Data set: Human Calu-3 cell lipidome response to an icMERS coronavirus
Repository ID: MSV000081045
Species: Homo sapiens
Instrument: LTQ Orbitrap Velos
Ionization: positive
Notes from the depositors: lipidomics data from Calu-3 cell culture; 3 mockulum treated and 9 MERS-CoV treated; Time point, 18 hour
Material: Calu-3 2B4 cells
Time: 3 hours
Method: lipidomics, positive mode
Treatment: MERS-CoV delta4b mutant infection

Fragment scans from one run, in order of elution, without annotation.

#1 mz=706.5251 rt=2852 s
- >30%: 183.962
- 10-30%: 184.938, 185.940
- <10%: 259.055, 469.502, 470.407, 565.651, 646.431, 648.343, 671.604, 687.474, 688.546, 689.488

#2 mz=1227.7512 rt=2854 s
- >30%: 520.860, 638.666, 711.776, 735.459, 807.510, 889.608, 905.835, 1053.686, 1065.776, 1078.106, 1141.522, 1142.687, 1166.096, 1167.362, 1189.609, 1198.909, 1206.336, 1209.621

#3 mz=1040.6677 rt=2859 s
- >30%: 536.597, 1022.788
- 10-30%: 554.535, 860.696, 878.878
- <10%: 518.628, 619.145, 647.392, 698.636, 819.651, 858.426, 878.131, 929.725, 953.013, 955.732, 983.075, 1021.315, 1023.869

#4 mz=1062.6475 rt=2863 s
- >30%: 900.699, 901.706

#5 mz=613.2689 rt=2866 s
- >30%: 239.167, 596.188
- 10-30%: 327.309, 339.984
- <10%: 221.140, 269.192, 593.599, 594.757

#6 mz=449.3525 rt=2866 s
- >30%: 449.359
- 10-30%: 149.023, 150.026, 337.234
- <10%: 109.101, 110.981, 121.101, 123.117, 132.923, 135.117, 143.037, 151.028, 162.120, 217.869, 256.102, 319.704, 323.229, 431.325

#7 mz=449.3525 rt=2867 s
- >30%: 85.098, 141.016, 142.039, 148.895, 149.916, 289.154, 290.146, 291.114, 308.163, 309.148, 431.391
- 10-30%: 99.024, 143.091, 150.924, 166.939, 167.934, 307.141, 337.228

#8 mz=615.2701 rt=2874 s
- >30%: 239.172, 328.296, 598.284
- 10-30%: 240.172, 241.265, 327.304, 341.993, 597.481
- <10%: 137.105, 203.090, 221.210, 329.406, 340.066, 341.023, 557.428, 579.471, 596.452, 606.906

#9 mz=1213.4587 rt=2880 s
- >30%: 378.170, 521.403, 627.637, 643.432, 820.221, 823.147, 855.603, 1043.177, 1110.662, 1120.276, 1153.036, 1177.989, 1196.179, 1196.935
- 10-30%: 712.800, 926.681, 945.725, 950.604

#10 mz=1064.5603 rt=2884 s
- >30%: 236.279, 708.587, 726.509, 732.807, 755.565, 806.593, 901.707, 902.710, 943.103, 948.679, 979.661, 1004.796, 1006.438, 1029.908, 1037.269, 1043.120, 1046.759, 1047.835

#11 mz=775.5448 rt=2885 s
- >30%: 184.073
- 10-30%: 185.076, 339.288
- <10%: 94.873, 95.966, 100.925, 125.000, 214.832, 220.035, 248.228, 301.220, 576.506, 701.625

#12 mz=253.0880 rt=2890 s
- >30%: 59.004, 192.976, 194.975, 210.946, 235.162
- 10-30%: 196.145, 207.123, 236.218
- <10%: 123.094, 138.082, 151.088, 169.017, 177.019, 178.154, 189.212, 194.074, 217.233, 225.176

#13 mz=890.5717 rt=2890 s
- >30%: 286.990
- 10-30%: 287.993
- <10%: 123.074, 124.937, 184.073, 260.715, 268.981, 305.002, 320.354, 359.711, 369.285, 440.761, 463.221, 561.091, 579.328, 610.810, 728.470, 803.557

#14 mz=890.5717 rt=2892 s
- >30%: 286.959
- 10-30%: 287.958, 803.701, 872.616
- <10%: 470.292, 471.389, 578.487, 609.438, 626.066, 630.730, 648.528, 728.604, 814.693, 830.806, 831.689, 832.740, 854.978, 873.880

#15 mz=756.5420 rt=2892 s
- >30%: 184.073, 185.077
- 10-30%: 186.078, 339.289
- <10%: 155.010, 187.081, 207.998, 265.253, 274.237, 377.912, 574.483, 606.608

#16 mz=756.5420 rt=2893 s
- >30%: 183.997, 339.307, 739.573
- 10-30%: 185.086, 616.636, 698.650, 699.551
- <10%: 186.023, 265.112, 281.073, 419.336, 503.182, 603.484, 617.622, 683.635, 697.647, 715.609, 740.582

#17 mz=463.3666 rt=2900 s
- >30%: 85.112, 99.097, 141.104, 142.095, 155.091, 289.112, 290.196, 291.177, 304.208, 305.197, 309.319, 323.350, 351.303, 445.516, 446.312
- 10-30%: 100.130, 156.121, 308.269

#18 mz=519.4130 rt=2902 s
- >30%: 501.538
- 10-30%: 459.291, 460.842, 483.519, 502.466
- <10%: 207.129, 252.187, 262.196, 263.291, 379.428, 393.309, 397.363, 431.370, 445.293, 461.943, 474.085, 500.798, 510.388

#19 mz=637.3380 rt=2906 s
- >30%: 375.110, 431.173
- 10-30%: 367.198, 581.279
- <10%: 281.121, 297.134, 311.106, 315.157, 319.021, 337.189, 353.192, 371.129, 385.250, 417.241, 432.007, 579.548, 605.346, 619.558

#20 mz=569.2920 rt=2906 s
- >30%: 401.106, 457.169
- 10-30%: 345.044
- <10%: 513.231

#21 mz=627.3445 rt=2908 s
- >30%: 314.887, 339.320, 341.368, 342.395, 609.629
- 10-30%: 201.052, 239.170, 271.238, 337.304, 345.294, 451.043, 540.789, 567.462, 569.441, 571.720, 585.036, 608.694, 610.580

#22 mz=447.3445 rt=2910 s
- >30%: 141.060, 289.071
- 10-30%: 85.053, 99.026, 148.942, 307.167
- <10%: 167.047, 429.413

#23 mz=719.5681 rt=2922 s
- >30%: 183.980
- 10-30%: 701.619
- <10%: 185.021, 258.980, 483.406, 702.546

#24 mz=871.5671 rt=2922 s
- >30%: 283.018, 611.541
- 10-30%: 184.074, 261.036, 295.242, 313.252, 505.230, 589.520
- <10%: 95.085, 109.027, 111.116, 145.103, 163.061, 269.227, 287.241, 343.264, 369.280, 831.927

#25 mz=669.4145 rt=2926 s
- >30%: 611.392, 651.642
- 10-30%: 545.568, 593.701, 609.489, 613.443, 626.926, 633.469, 650.838
- <10%: 329.314, 365.281, 369.153, 469.522, 567.426, 575.530, 595.405, 623.361, 652.658

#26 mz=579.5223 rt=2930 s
- >30%: 239.208, 240.231, 265.258, 266.259, 322.330
- 10-30%: 135.040, 151.102, 247.296, 248.243, 267.291, 321.316, 504.599, 561.627
- <10%: 123.132, 137.054, 149.053, 163.113, 323.345

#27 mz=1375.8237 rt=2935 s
- >30%: 429.514, 512.351, 540.780, 595.700, 741.704, 912.600, 962.897, 976.694, 991.812, 1036.565, 1112.445, 1133.832, 1199.870, 1263.355, 1300.316, 1314.797, 1333.086, 1340.517

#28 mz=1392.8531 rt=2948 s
- >30%: 555.515, 558.383, 617.797, 808.463, 810.718, 821.784, 859.721, 860.675, 888.194, 901.895, 929.965, 1032.299, 1043.718, 1044.643, 1045.507, 1175.801, 1248.896, 1333.066

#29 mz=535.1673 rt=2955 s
- >30%: 517.500
- 10-30%: 475.520, 516.505, 518.557
- <10%: 307.295, 311.332, 405.424, 419.682, 436.512, 447.391, 452.984, 457.465, 461.425, 472.538, 473.380, 474.516, 477.431, 499.593

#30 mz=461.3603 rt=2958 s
- >30%: 85.044, 99.017, 141.008, 155.040, 289.079, 303.064, 307.140
- 10-30%: 113.026, 149.000, 321.170
- <10%: 83.110, 97.114, 166.945, 300.969, 306.163, 442.471, 443.395
